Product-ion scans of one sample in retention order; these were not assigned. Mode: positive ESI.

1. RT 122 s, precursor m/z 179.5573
strong (>30%): 150.011 168.049 177.054
medium (5-30%): 112.025 122.028 139.122 146.053 150.037 166.066 171.049

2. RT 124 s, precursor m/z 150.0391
strong (>30%): 135.103
medium (5-30%): 98.981 107.087 110.007 120.083 128.983 132.000 133.013 134.095 136.111

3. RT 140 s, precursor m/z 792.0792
strong (>30%): 171.062 644.009
medium (5-30%): 172.063 348.009 441.921 442.540 563.307 564.087 701.808 727.945

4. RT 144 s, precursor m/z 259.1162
strong (>30%): 259.115
medium (5-30%): 120.081 135.029 149.091 155.081 218.127 220.881 236.085 257.103 257.241

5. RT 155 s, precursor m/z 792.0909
strong (>30%): 171.063 644.009
medium (5-30%): 173.067 475.013 483.504 505.968 578.888 587.476 694.090 698.733

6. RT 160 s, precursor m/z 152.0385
strong (>30%): 135.103 150.127
medium (5-30%): 93.034 107.072 110.027 121.089 132.005 136.025 136.106 137.043

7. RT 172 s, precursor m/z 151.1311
strong (>30%): 134.097 135.104 151.130
medium (5-30%): 107.085 123.004 133.854 135.043 136.107 138.092 148.109

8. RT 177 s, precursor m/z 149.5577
strong (>30%): 134.094 135.104
medium (5-30%): 105.072 107.074 119.037 120.040 120.079 132.001 134.124 136.109

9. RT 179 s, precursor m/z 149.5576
strong (>30%): 134.096 135.103
medium (5-30%): 91.051 107.067 120.078 123.059 132.003 134.932 136.011 138.045

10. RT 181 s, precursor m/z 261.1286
strong (>30%): 103.054 120.080 126.039 136.074 170.070 221.038
medium (5-30%): 98.047 169.055 173.987 235.152

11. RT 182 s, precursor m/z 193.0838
strong (>30%): 150.039 168.048 177.055
medium (5-30%): 120.080 130.064 137.048 159.043 170.047 180.057 181.032

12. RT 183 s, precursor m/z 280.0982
strong (>30%): 280.098
medium (5-30%): 107.050 167.010 197.223 210.113 236.101 237.102 248.015 265.097 275.107

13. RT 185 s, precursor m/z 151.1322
strong (>30%): 134.097 135.104
medium (5-30%): 104.060 111.058 116.048 122.054 132.004 132.082 136.109 151.131

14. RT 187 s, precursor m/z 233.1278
strong (>30%): 233.125
medium (5-30%): 106.068 120.079 132.955 149.952 153.026 190.119 191.086 210.044 231.076

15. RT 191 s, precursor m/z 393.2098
strong (>30%): 393.208
medium (5-30%): 125.968 130.998 200.879 240.047 297.983 306.965 329.070 348.102 348.994

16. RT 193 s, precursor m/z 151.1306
strong (>30%): 134.097 135.103 151.131
medium (5-30%): 93.071 106.033 111.010 120.081 132.003 136.108 148.115

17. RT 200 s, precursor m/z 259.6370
strong (>30%): 239.120 248.127 249.087 257.131
medium (5-30%): 106.023 128.990 174.994 183.046 192.097 256.824

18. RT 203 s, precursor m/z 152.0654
strong (>30%): 135.104 150.126
medium (5-30%): 111.012 115.051 120.081 134.096 135.056 136.109 137.113 149.115

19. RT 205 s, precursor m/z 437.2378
strong (>30%): 437.235
medium (5-30%): 134.994 140.035 156.888 258.917 292.230 305.002 340.991 418.016 418.053

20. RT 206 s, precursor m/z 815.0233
strong (>30%): 198.051 644.012 722.971
medium (5-30%): 193.990 434.937 478.480 567.434 585.934 740.981 768.023

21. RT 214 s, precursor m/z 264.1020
strong (>30%): 262.094 264.100
medium (5-30%): 125.067 194.064 217.074 218.077 219.092 228.075 234.773 245.127

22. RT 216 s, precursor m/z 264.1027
strong (>30%): 217.074 262.096 264.101
medium (5-30%): 120.081 144.077 160.052 188.045 208.061 219.084 245.127

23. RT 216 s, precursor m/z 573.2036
strong (>30%): 301.085 319.097 329.078 347.089
medium (5-30%): 237.933 283.074 302.083 327.144 327.223 330.082

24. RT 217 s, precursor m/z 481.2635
strong (>30%): 481.260
medium (5-30%): 202.912 235.047 242.923 245.127 268.113 357.097 412.117 440.132 461.538

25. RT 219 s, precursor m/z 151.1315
strong (>30%): 134.095 135.103 151.130
medium (5-30%): 105.071 108.098 110.083 120.083 122.102 132.087 136.107

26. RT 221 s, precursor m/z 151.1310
strong (>30%): 134.097 135.105 151.131
medium (5-30%): 105.070 110.012 120.080 132.004 133.088 136.102 143.085

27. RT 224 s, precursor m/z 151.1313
strong (>30%): 134.096 135.103 151.130
medium (5-30%): 107.076 115.058 120.081 132.006 136.108 137.113 148.115

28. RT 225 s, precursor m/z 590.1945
strong (>30%): 283.075 299.046 301.083 317.058 345.053 346.063 364.083
medium (5-30%): 271.048 347.053 588.325

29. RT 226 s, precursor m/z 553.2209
strong (>30%): 264.099 327.108 551.222 553.218
medium (5-30%): 289.090 306.119 307.105 309.096 325.114 533.218

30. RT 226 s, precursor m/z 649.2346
strong (>30%): 283.074 301.084 319.094 405.111 423.124
medium (5-30%): 264.096 405.667 406.113 406.164 424.123

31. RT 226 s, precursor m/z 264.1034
strong (>30%): 264.101
medium (5-30%): 120.081 154.074 160.051 199.061 245.126
weak (<5%): 120.046 136.006 142.040 151.044

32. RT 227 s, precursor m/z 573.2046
strong (>30%): 283.074 301.085 319.094 329.079 347.091
medium (5-30%): 284.077 302.086 330.082 348.087 527.191

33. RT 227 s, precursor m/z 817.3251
strong (>30%): 283.074 301.084 329.081 347.088 573.199 574.207
medium (5-30%): 319.096 330.089 331.089 348.101

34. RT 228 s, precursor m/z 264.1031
strong (>30%): 264.102
medium (5-30%): 97.041 120.081 138.056 153.039 154.015 154.077 169.058 199.057 245.128

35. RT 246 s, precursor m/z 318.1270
strong (>30%): 106.041 108.077 146.996 179.064 184.051 208.096 241.109 248.247 256.036 277.008

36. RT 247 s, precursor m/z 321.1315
strong (>30%): 321.129
medium (5-30%): 111.017 130.164 150.094 188.916 203.937 289.155 298.032 319.109 319.226

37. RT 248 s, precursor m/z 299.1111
strong (>30%): 135.078 299.110
medium (5-30%): 107.084 129.054 136.083 213.070 239.234 256.977 258.248 258.926

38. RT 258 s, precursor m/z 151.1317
strong (>30%): 134.095 135.105
medium (5-30%): 97.968 109.010 119.069 133.015 134.054 136.109 142.980 151.129

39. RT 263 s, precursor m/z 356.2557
strong (>30%): 154.158 239.176 243.170 356.251
medium (5-30%): 98.098 197.162 211.183 257.181 343.141 349.105

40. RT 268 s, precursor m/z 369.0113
strong (>30%): 216.956 283.133 299.993 308.103 308.987 336.011 348.990 353.952 359.029 360.011

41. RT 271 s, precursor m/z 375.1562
strong (>30%): 152.070 194.079
medium (5-30%): 232.989 247.936 251.964 298.293 308.991 329.007 329.174 375.153

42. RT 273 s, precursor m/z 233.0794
strong (>30%): 233.077
medium (5-30%): 113.991 118.069 130.998 131.028 157.080 167.064 202.054 214.110 215.075

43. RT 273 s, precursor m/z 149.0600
strong (>30%): 134.096 135.103
medium (5-30%): 120.080 132.001 132.080 136.111 149.061
weak (<5%): 110.012 115.054 147.107

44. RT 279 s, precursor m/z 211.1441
strong (>30%): 211.146
medium (5-30%): 125.983 140.960 146.994 147.044 147.146 174.071 188.075 193.070 197.078

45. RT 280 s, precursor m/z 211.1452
strong (>30%): 211.144
medium (5-30%): 114.094 145.982 154.070 161.051 164.992 185.074 186.966 195.102 200.064

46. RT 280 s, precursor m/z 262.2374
strong (>30%): 262.236
medium (5-30%): 102.099 103.054 164.142 180.078 185.090 198.977 200.199 219.103 245.180

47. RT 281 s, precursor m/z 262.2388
strong (>30%): 262.237
medium (5-30%): 113.035 120.079 121.083 188.149 200.200
weak (<5%): 216.133 220.089 221.053 244.223

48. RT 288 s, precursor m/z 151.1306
strong (>30%): 134.095 135.103
medium (5-30%): 110.008 120.079 136.106 148.110 151.131
weak (<5%): 125.964 128.983 134.941

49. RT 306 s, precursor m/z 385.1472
strong (>30%): 385.145
medium (5-30%): 135.117 213.070 231.924 245.937 260.084 299.102 332.101 336.085 362.253

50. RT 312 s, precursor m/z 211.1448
strong (>30%): 211.143
medium (5-30%): 108.090 119.067 123.077 143.993 166.109 181.134 192.089 194.122 201.068

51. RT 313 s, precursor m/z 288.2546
strong (>30%): 288.254
medium (5-30%): 91.054 109.099 113.090 135.075 148.909 154.995 255.114 266.055 270.239

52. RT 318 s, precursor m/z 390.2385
strong (>30%): 132.081 184.075 188.142 245.160 277.154 390.235
medium (5-30%): 120.083 130.063 229.094 273.154

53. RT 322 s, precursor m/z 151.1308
strong (>30%): 134.095 135.104
medium (5-30%): 89.036 99.998 105.066 120.081 124.076 136.106 144.079 151.130

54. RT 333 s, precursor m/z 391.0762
strong (>30%): 349.005 391.077
medium (5-30%): 179.958 231.957 243.081 270.968 277.989 321.032 360.008 389.159

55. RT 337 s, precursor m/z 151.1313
strong (>30%): 135.104
medium (5-30%): 120.081 134.096 136.106 151.131
weak (<5%): 106.064 111.027 121.089 122.061 122.099

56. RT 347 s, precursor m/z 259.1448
strong (>30%): 257.242 259.141
medium (5-30%): 108.117 130.068 145.041 158.062 166.975 186.092 204.103 229.095

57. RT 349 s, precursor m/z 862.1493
strong (>30%): 241.119 242.125 644.007 645.011
medium (5-30%): 214.920 335.111 455.440 485.949 666.477 683.467

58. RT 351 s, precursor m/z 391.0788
strong (>30%): 391.075
medium (5-30%): 166.984 167.991 248.065 249.075 255.079 257.074 261.056 278.071 349.014

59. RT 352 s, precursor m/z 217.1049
strong (>30%): 217.105
medium (5-30%): 173.977 174.991 181.056 183.124 185.025 191.037 193.050 198.054 199.078

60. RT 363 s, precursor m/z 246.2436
strong (>30%): 208.170 226.179 246.242
medium (5-30%): 180.174 181.161 181.178 184.205 209.175 227.182 228.191

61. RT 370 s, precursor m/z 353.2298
strong (>30%): 353.229
medium (5-30%): 261.093 267.180 277.022 291.159 302.024 308.040 311.231 328.002 334.136

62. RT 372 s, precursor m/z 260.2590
strong (>30%): 260.258
medium (5-30%): 96.077 106.086 131.008 166.946 212.111 215.078 222.021 225.021 226.070

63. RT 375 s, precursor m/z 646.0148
strong (>30%): 644.012
medium (5-30%): 646.015
weak (<5%): 139.050 215.142 307.035 335.162 425.160 434.161 515.942 518.014

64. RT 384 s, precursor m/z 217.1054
strong (>30%): 217.104
medium (5-30%): 123.039 130.064 140.037 141.031 164.061 177.123 178.112 187.124 200.986

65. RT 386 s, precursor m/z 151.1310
strong (>30%): 135.105
medium (5-30%): 120.080 121.085 134.097 136.108 151.130
weak (<5%): 106.065 116.976 128.964 133.114

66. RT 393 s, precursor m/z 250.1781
strong (>30%): 250.177
medium (5-30%): 112.994 127.009 159.030 170.010 173.083 188.918 214.999 232.118 248.178

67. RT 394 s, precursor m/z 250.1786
strong (>30%): 250.178
medium (5-30%): 119.048 131.002 141.033 164.926 186.955 189.133 191.103 192.064 211.144

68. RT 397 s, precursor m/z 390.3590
strong (>30%): 111.044 132.039 167.966 288.980 329.998 330.106 344.041 360.005 371.969 390.355

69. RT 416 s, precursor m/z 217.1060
strong (>30%): 217.105
medium (5-30%): 128.983 130.997 153.063 171.091 174.061 177.004 177.966 196.952 198.180

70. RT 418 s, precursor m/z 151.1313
strong (>30%): 134.095 135.103
medium (5-30%): 107.072 120.080 121.084 132.002 136.107 151.130
weak (<5%): 106.065 122.098

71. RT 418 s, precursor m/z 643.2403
strong (>30%): 227.112 269.122 271.107 287.136 492.166 493.183 599.647 625.087 625.241 641.267

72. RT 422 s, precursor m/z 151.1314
strong (>30%): 134.097 135.103
medium (5-30%): 106.064 108.084 120.080 136.107 151.132
weak (<5%): 93.084 108.040 120.055

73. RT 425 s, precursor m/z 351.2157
strong (>30%): 351.213
medium (5-30%): 93.981 97.992 158.967 263.081 285.953 288.192 297.987 314.049 349.178

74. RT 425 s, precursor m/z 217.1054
strong (>30%): 217.105
medium (5-30%): 118.070 124.048 175.108 196.062 197.047 197.987 199.176
weak (<5%): 97.013 131.936

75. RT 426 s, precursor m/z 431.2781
strong (>30%): 431.278
medium (5-30%): 130.996 174.129 209.082 237.933 259.128 292.298 317.948 389.101 411.121

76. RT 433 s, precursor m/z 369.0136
strong (>30%): 93.058 168.971 247.934 271.928 319.992 329.994 339.003 344.041 354.341 366.988

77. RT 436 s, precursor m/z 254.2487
strong (>30%): 254.246
medium (5-30%): 100.076 107.083 117.078 125.096 178.025 193.997 200.003 204.936 212.895

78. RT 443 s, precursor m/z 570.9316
strong (>30%): 316.928 318.921
medium (5-30%): 90.015 142.080 317.129 334.962 359.965 453.404 517.725 520.155

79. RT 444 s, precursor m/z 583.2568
strong (>30%): 343.127 583.254
medium (5-30%): 251.115 252.129 283.102 402.176 435.182 495.198 553.208 568.225

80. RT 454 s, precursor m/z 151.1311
strong (>30%): 135.104
medium (5-30%): 120.081 134.096 136.109 151.129
weak (<5%): 118.075 121.084 128.986 132.003 137.116

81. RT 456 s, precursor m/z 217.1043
strong (>30%): 217.104
medium (5-30%): 128.988 133.926 155.084 174.989 181.990 187.024 187.124 199.098 215.122

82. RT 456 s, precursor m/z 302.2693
strong (>30%): 300.288 302.268
medium (5-30%): 132.014 157.103 161.041 173.128 239.055 284.253 286.186 288.926

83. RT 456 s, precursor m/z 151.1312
strong (>30%): 134.096 135.103
medium (5-30%): 136.108 148.110 151.130
weak (<5%): 106.992 121.083 122.095 138.033 149.112

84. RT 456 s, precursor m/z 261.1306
strong (>30%): 261.132
medium (5-30%): 84.956 90.977 152.036 181.033 197.951 219.107 224.162 236.123 259.122

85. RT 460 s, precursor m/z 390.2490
strong (>30%): 390.248
medium (5-30%): 132.051 132.988 146.061 148.062 214.121 235.057 336.107 358.924 371.191

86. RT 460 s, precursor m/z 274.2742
strong (>30%): 274.276
medium (5-30%): 102.094 106.088 123.114 139.027 156.045 234.096 249.010 256.018 257.188

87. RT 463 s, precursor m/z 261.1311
strong (>30%): 261.131
medium (5-30%): 129.067 132.039 133.112 183.076 199.929 216.977 223.135 226.869 259.165

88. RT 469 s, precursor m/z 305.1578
strong (>30%): 107.083 149.096 167.152 207.066 240.982 241.189 241.956 258.142 285.179 300.149

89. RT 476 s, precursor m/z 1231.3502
strong (>30%): 498.151 571.174 572.166 615.166 616.171 1229.348 1231.340
medium (5-30%): 597.149 613.168 614.171

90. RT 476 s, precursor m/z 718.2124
strong (>30%): 614.158 615.166
medium (5-30%): 529.025 572.149 573.151 616.168 635.128 644.000 688.105 700.144

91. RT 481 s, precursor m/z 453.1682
strong (>30%): 280.026 453.166
medium (5-30%): 172.108 174.103 189.982 191.136 270.967 282.023 298.039 300.039

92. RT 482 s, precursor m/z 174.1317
strong (>30%): 174.130
medium (5-30%): 108.013 118.066 119.072 123.004 132.003 132.087 133.070 139.158 150.010

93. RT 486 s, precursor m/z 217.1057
strong (>30%): 217.104
medium (5-30%): 147.114 148.974 160.093 170.103 174.986 176.091 181.054 197.206 206.125

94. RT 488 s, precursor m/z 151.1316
strong (>30%): 134.096 135.104 151.131
medium (5-30%): 120.082 133.089 136.108
weak (<5%): 94.078 110.012 115.056 132.083

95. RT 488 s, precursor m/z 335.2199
strong (>30%): 335.219
medium (5-30%): 183.068 189.094 293.968 294.213 297.067 303.041 303.076 313.091 313.210

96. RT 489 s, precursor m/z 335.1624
strong (>30%): 335.161
medium (5-30%): 132.930 166.946 215.064 246.947 253.201 294.203 295.170 333.208 333.292

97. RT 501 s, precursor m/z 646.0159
strong (>30%): 644.010
medium (5-30%): 294.039 298.833 306.889 337.103 369.211 390.448 427.865 567.089 639.158

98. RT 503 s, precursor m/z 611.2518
strong (>30%): 344.175 345.179 386.189 387.191 404.195 557.173 611.250
medium (5-30%): 337.100 371.166 374.145

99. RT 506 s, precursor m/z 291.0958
strong (>30%): 213.047 291.094
medium (5-30%): 130.065 140.044 156.070 171.120 248.962 252.277 271.301 273.189

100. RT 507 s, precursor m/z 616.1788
strong (>30%): 557.163 616.175
medium (5-30%): 555.164 558.165 559.174 560.157 614.180
weak (<5%): 498.145 499.152 544.164

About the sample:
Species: Actinomyces sp. XH001
MS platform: maXis
Sample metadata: material: biofilm extract
Dataset: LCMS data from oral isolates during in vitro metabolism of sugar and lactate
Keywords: oral bacteria
